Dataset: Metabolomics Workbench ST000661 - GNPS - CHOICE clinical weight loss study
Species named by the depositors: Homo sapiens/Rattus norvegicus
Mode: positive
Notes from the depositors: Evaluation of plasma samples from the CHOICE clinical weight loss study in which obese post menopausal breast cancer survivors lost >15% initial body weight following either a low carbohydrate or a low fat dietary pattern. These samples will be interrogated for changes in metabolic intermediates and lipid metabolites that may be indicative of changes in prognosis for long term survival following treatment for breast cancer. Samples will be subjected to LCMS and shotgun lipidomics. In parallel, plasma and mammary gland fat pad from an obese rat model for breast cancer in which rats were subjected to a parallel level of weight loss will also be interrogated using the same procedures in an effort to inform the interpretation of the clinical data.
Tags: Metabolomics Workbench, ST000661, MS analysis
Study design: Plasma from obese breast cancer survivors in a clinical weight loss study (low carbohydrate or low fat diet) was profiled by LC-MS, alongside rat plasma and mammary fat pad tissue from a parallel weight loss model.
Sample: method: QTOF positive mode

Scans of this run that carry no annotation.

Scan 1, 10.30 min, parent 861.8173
mz_array <- c(263.2391, 561.4893, 562.4935, 563.5060, 564.5089, 574.4924, 575.5045, 576.5077, 578.5273, 587.5038, 588.5083, 589.5201, 590.5247, 601.5204, 602.5242, 604.5400, 844.7507, 859.0375)
intensity_array <- c(4, 45, 76, 53, 100, 4, 14, 28, 3, 15, 32, 3, 6, 39, 91, 4, 22, 3)

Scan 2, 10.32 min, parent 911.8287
mz_array <- c(203.1794, 269.2271, 287.2378, 327.2897, 563.5066, 564.5091, 565.5203, 566.5256, 589.5206, 590.5236, 612.5093, 613.5197, 614.5249, 623.5033, 624.5079, 638.5262, 652.5389, 894.7668)
intensity_array <- c(5, 5, 7, 5, 17, 22, 5, 7, 53, 100, 6, 9, 21, 11, 30, 5, 5, 35)

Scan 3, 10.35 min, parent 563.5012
mz_array <- c(71.0883, 109.1047, 195.0308, 265.2544, 563.5073)
intensity_array <- c(1, 3, 4, 1, 100)

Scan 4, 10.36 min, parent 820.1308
mz_array <- c(135.1213, 211.2022, 519.4472, 520.4480, 521.4547, 522.4666, 523.4692, 523.4959, 546.4542, 547.4741, 548.4714, 551.5182, 573.4960, 575.5123, 576.5115, 578.0740, 601.5235, 602.5299)
intensity_array <- c(8, 7, 33, 49, 100, 55, 20, 9, 40, 26, 11, 21, 15, 30, 4, 4, 30, 95)

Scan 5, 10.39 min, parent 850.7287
mz_array <- c(548.4771, 549.4835, 550.4912, 551.5018, 552.5074, 553.5110, 575.5045, 576.5084, 577.5133, 578.5240, 579.5265, 604.5386, 605.5418, 833.7537)
intensity_array <- c(2, 6, 8, 25, 39, 37, 22, 76, 100, 5, 6, 3, 4, 2)

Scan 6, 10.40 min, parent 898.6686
mz_array <- c(203.1794, 269.2269, 287.2371, 313.2746, 339.2904, 551.5049, 575.5051, 577.5211, 599.5050, 601.5200, 625.5212, 863.7506, 881.7617, 895.9357)
intensity_array <- c(5, 6, 9, 7, 6, 3, 3, 100, 40, 33, 31, 2, 28, 2)

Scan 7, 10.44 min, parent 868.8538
mz_array <- c(262.2511, 263.2317, 264.2685, 453.3285, 547.4678, 549.4904, 551.5060, 571.4734, 575.5019, 577.5363, 586.4929, 586.5945, 599.5026, 601.5183, 603.5316, 612.6096, 851.7147, 868.8500)
intensity_array <- c(11, 3, 8, 3, 5, 12, 29, 9, 47, 3, 2, 4, 6, 4, 6, 15, 7, 100)

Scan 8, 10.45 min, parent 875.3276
mz_array <- c(263.2378, 265.2526, 575.5051, 576.5090, 577.5206, 578.5248, 601.5212, 602.5255, 603.5348, 857.7615)
intensity_array <- c(3, 3, 92, 3, 87, 3, 100, 3, 3, 11)

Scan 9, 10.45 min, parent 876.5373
mz_array <- c(263.2365, 264.2400, 265.2522, 575.5035, 576.5079, 577.5168, 578.5233, 579.5258, 601.5206, 602.5229, 603.5282, 604.5385, 858.7652, 859.7657)
intensity_array <- c(3, 3, 3, 44, 86, 81, 80, 31, 42, 100, 50, 4, 15, 9)

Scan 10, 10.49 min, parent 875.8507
mz_array <- c(263.2373, 313.2742, 552.5081, 573.4896, 574.4922, 575.5054, 576.5087, 577.5202, 578.5236, 579.5350, 580.5383, 601.5206, 602.5243, 603.5355, 604.5381, 840.7524, 858.7657, 873.0081)
intensity_array <- c(4, 2, 2, 2, 5, 52, 92, 49, 83, 3, 5, 50, 100, 5, 10, 4, 21, 5)

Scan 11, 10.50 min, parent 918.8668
mz_array <- c(59.0638, 264.2686, 392.3892, 575.5041, 576.5077, 577.5182, 578.5221, 601.5214, 602.5237, 603.5353, 604.5417, 614.6252, 619.5632, 828.6610, 858.7089, 900.7699, 915.9044, 918.8611)
intensity_array <- c(1, 12, 1, 2, 4, 3, 4, 3, 5, 1, 1, 15, 2, 1, 1, 1, 1, 100)

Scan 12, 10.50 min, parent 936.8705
mz_array <- c(264.2688, 282.2812, 614.6246, 632.6353, 918.8665, 936.8723)
intensity_array <- c(18, 2, 10, 100, 19, 31)

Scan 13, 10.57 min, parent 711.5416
mz_array <- c(151.0775, 165.0898, 165.1095, 175.0757, 177.0911, 189.0885, 191.1063, 203.1069, 205.1193, 245.1538, 267.2729, 427.3576, 428.3623, 429.3693, 445.3679, 446.3846, 487.3807, 711.5496)
intensity_array <- c(5, 17, 4, 4, 6, 5, 6, 7, 5, 8, 7, 70, 19, 16, 51, 12, 4, 100)

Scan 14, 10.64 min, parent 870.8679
mz_array <- c(263.2371, 264.2688, 549.4875, 571.4705, 573.4892, 575.5040, 578.5228, 579.5274, 597.4872, 599.5049, 601.5179, 613.5122, 614.6240, 625.5220, 835.7129, 852.7290, 853.7302, 870.8689)
intensity_array <- c(4, 10, 5, 5, 100, 19, 3, 6, 12, 54, 3, 2, 7, 3, 3, 3, 37, 39)

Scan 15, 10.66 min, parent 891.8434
mz_array <- c(563.5033, 564.5068, 576.5064, 578.5255, 589.5204, 590.5262, 591.5358, 592.5395, 593.5500, 594.5545, 603.5352, 604.5398, 609.5420, 617.5519, 618.5554, 632.5712, 874.7955, 882.7626)
intensity_array <- c(4, 6, 3, 6, 3, 7, 54, 100, 5, 9, 32, 57, 3, 4, 9, 6, 5, 4)

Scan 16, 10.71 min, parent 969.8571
mz_array <- c(59.0663, 195.0379, 575.5211, 640.5373, 646.4953, 648.5880, 671.5624, 672.5934, 689.5365, 797.6622, 809.6371, 823.6304, 881.6263, 907.7508, 909.7996, 952.8309, 952.9354, 969.8543)
intensity_array <- c(4, 4, 1, 1, 2, 2, 3, 9, 2, 2, 4, 2, 3, 1, 3, 6, 1, 100)

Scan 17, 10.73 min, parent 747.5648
mz_array <- c(135.1229, 147.1176, 161.1308, 175.1497, 195.0312, 201.1699, 203.1756, 233.2277, 257.2492, 319.1950, 337.2081, 351.2354, 369.3528, 379.2181, 397.3800, 730.5377, 745.2054, 747.5643)
intensity_array <- c(2, 4, 3, 3, 2, 2, 3, 2, 2, 35, 8, 5, 42, 16, 2, 2, 4, 100)

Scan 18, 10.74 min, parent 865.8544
mz_array <- c(551.5039, 552.5084, 563.5068, 564.5073, 565.5198, 566.5227, 577.5207, 578.5233, 579.5424, 580.5333, 591.5349, 592.5396, 603.5334, 605.5551, 606.5562, 863.0474)
intensity_array <- c(11, 11, 19, 36, 58, 99, 51, 80, 4, 9, 51, 100, 5, 15, 24, 4)

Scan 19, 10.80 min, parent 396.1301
mz_array <- c(98.9459, 149.0199, 201.0443, 202.0442)
intensity_array <- c(22, 41, 100, 8)

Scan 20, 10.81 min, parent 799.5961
mz_array <- c(161.1327, 203.1806, 215.1811, 217.0217, 243.2116, 285.2548, 343.1954, 397.3839, 403.2138, 411.0434, 517.3863, 605.0716, 781.6611, 797.1221, 799.5962)
intensity_array <- c(2, 1, 1, 2, 2, 1, 46, 14, 4, 2, 1, 2, 3, 1, 100)

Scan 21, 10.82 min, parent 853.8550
mz_array <- c(551.5043, 552.5079, 553.5097, 578.5215, 579.5355, 580.5388, 597.4870, 608.5703)
intensity_array <- c(32, 54, 2, 3, 53, 100, 4, 2)

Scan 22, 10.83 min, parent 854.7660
mz_array <- c(551.5057, 552.5084, 553.5137, 579.5329, 580.5366, 581.5427, 597.4916, 598.4906)
intensity_array <- c(16, 52, 50, 27, 100, 97, 5, 10)

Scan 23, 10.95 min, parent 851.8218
mz_array <- c(549.4888, 550.4944, 551.5040, 552.5086, 576.5064, 577.5197, 578.5241, 606.5548)
intensity_array <- c(2, 4, 25, 45, 2, 50, 100, 4)

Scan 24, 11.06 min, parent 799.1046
mz_array <- c(217.0179, 393.0353, 411.0479, 524.4756, 525.4731, 587.0721, 605.0805, 781.0955, 799.1100)
intensity_array <- c(51, 4, 100, 2, 2, 5, 33, 5, 14)

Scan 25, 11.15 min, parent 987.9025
mz_array <- c(576.5190, 599.5073, 600.5073, 601.5176, 602.5170, 603.5269, 604.5352, 685.6108, 686.6221, 687.6324, 688.6375, 689.6417, 690.6429, 902.7302, 905.7542, 952.8789, 970.8895, 987.9106)
intensity_array <- c(1, 6, 4, 10, 6, 2, 2, 3, 2, 13, 7, 15, 10, 3, 4, 2, 10, 100)

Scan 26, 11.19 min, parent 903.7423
mz_array <- c(601.5209, 602.5247, 603.5358, 604.5396, 605.5475, 606.5550, 621.4894, 623.4998, 886.7929, 900.8712, 903.7462)
intensity_array <- c(3, 5, 11, 20, 2, 4, 1, 2, 2, 1, 100)

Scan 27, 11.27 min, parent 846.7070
mz_array <- c(263.2369, 547.4739, 548.4785, 549.4891, 551.5026, 573.4894, 575.5048, 577.5189, 600.5101, 601.5209, 603.5365, 811.7214, 829.7296, 844.0607)
intensity_array <- c(4, 76, 6, 100, 4, 61, 67, 3, 2, 78, 3, 3, 18, 3)

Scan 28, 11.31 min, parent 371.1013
mz_array <- c(114.9521, 116.9685, 118.9859, 134.9799, 184.8560, 195.0364, 250.9699, 252.9508, 266.9990, 268.9494, 295.0038, 310.9980, 329.0088, 353.0461, 355.0671)
intensity_array <- c(3, 57, 3, 7, 4, 100, 2, 3, 5, 14, 3, 17, 33, 7, 9)

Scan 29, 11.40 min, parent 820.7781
mz_array <- c(263.2366, 519.4436, 520.4479, 521.4568, 522.4609, 523.4723, 547.4736, 549.4877, 575.5044, 577.5189, 603.5338, 803.7101, 818.1399)
intensity_array <- c(4, 5, 2, 44, 4, 78, 97, 25, 100, 8, 25, 5, 3)

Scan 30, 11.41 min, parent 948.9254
mz_array <- c(549.4899, 563.5048, 565.5173, 577.5193, 591.5367, 599.5027, 601.5185, 605.5528, 621.5823, 647.5987, 649.6142, 651.5363, 661.6132, 675.6288, 677.6439, 689.6454, 703.6584, 931.7722)
intensity_array <- c(4, 18, 2, 71, 5, 3, 5, 8, 3, 15, 100, 5, 6, 69, 4, 16, 4, 5)

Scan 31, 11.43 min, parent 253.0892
mz_array <- c(59.0644, 88.9380, 114.9530, 116.9688, 134.9787, 152.9890, 195.0365, 253.0894)
intensity_array <- c(44, 2, 3, 82, 6, 3, 100, 9)

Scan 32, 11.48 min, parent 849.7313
mz_array <- c(548.4788, 549.4892, 550.4928, 551.5042, 552.5082, 575.5057, 576.5089, 577.5203, 578.5241, 603.5353, 604.5392, 832.7515, 847.0783)
intensity_array <- c(3, 17, 31, 23, 41, 48, 100, 8, 17, 6, 15, 3, 3)

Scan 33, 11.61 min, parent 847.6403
mz_array <- c(263.2372, 547.4725, 548.4764, 549.4879, 550.4921, 573.4883, 574.4913, 575.5038, 576.5079, 601.5198, 602.5240, 603.5362, 604.5389, 812.7244, 830.7324, 845.0801, 847.6453)
intensity_array <- c(2, 22, 40, 33, 53, 16, 32, 18, 34, 19, 43, 2, 2, 1, 12, 2, 100)

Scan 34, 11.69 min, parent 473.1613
mz_array <- c(116.9681, 134.9777, 195.0359, 237.0834, 279.0934, 473.1608)
intensity_array <- c(15, 2, 68, 100, 8, 12)

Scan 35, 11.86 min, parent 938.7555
mz_array <- c(59.0636, 577.5465, 599.5049, 651.5383, 685.5319, 850.6504, 850.6752, 853.7252, 856.7427, 878.7327, 880.7474, 919.7016, 919.7294, 920.7524, 921.7524, 935.7425, 935.8073, 938.7477)
intensity_array <- c(2, 1, 1, 1, 1, 3, 3, 17, 6, 3, 14, 1, 1, 6, 2, 2, 1, 100)

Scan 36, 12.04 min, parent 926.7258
mz_array <- c(315.2696, 577.5200, 579.5292, 599.5059, 601.5218, 602.5235, 603.5368, 604.5368, 605.5495, 625.5194, 626.5258, 627.5347, 628.5383, 629.5531, 653.5515, 891.7849, 909.7927, 926.7352)
intensity_array <- c(2, 13, 3, 16, 18, 2, 15, 6, 15, 6, 3, 41, 4, 43, 13, 4, 38, 100)

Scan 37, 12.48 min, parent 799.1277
mz_array <- c(217.0181, 393.0369, 411.0479, 587.0577, 605.0768, 781.0845)
intensity_array <- c(57, 3, 100, 8, 32, 3)

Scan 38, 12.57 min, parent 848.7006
mz_array <- c(547.4738, 549.4889, 550.4929, 551.5043, 575.5051, 577.5197, 603.5345, 831.7451)
intensity_array <- c(3, 33, 3, 42, 100, 17, 15, 3)

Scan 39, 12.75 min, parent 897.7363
mz_array <- c(263.2386, 575.5037, 576.5095, 597.4895, 598.4930, 599.5057, 600.5093, 601.5206, 602.5253, 615.4980, 862.7402, 880.7506, 894.9264)
intensity_array <- c(2, 3, 6, 3, 5, 50, 100, 4, 6, 2, 3, 45, 2)

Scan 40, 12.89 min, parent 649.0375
mz_array <- c(239.0004, 352.8736, 397.0681, 433.0139, 448.9989, 454.9739, 455.0121, 484.9699, 544.8830, 561.0675, 566.9713, 566.9835, 605.0037, 630.9977, 649.0379)
intensity_array <- c(21, 6, 2, 7, 5, 14, 100, 4, 4, 6, 2, 4, 2, 28, 27)

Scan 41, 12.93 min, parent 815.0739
mz_array <- c(324.9097, 427.0128, 445.0244, 560.9928, 603.0300, 616.1788, 621.0416, 797.0596, 815.0713)
intensity_array <- c(4, 48, 4, 2, 100, 2, 99, 63, 43)

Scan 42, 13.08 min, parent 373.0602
mz_array <- c(116.9685, 117.9713, 118.9756, 134.9799, 195.0354, 196.0401, 197.0413, 234.8956, 313.0060, 331.0195, 355.0733, 373.0622)
intensity_array <- c(37, 12, 7, 2, 22, 25, 32, 5, 3, 9, 8, 100)

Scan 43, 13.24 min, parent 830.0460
mz_array <- c(441.9886, 515.8971, 575.9562, 618.0075, 636.0162, 812.0374, 830.0494)
intensity_array <- c(23, 2, 2, 100, 11, 40, 4)

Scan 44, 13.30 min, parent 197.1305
mz_array <- c(88.9383, 92.9309, 113.0356, 113.0694, 114.9511, 115.9570, 116.9687, 117.9725, 118.9756, 137.1061, 155.0819, 155.1186, 197.1280)
intensity_array <- c(10, 2, 49, 3, 4, 3, 100, 26, 11, 3, 45, 6, 62)

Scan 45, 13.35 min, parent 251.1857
mz_array <- c(59.0543, 59.0646, 117.0961, 121.0290, 124.0853, 125.0895, 146.8721, 149.0236, 166.1347, 167.1361, 177.0548, 193.0199, 196.9657, 208.1831, 209.0910, 209.1831, 223.9776, 232.9841)
intensity_array <- c(11, 36, 8, 17, 31, 18, 13, 73, 21, 41, 8, 20, 51, 8, 9, 42, 100, 12)

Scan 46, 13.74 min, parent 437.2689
mz_array <- c(59.0650, 84.0819, 116.9694, 195.0357, 196.0399, 243.0896, 256.9651, 377.1220)
intensity_array <- c(89, 8, 10, 100, 6, 7, 93, 17)
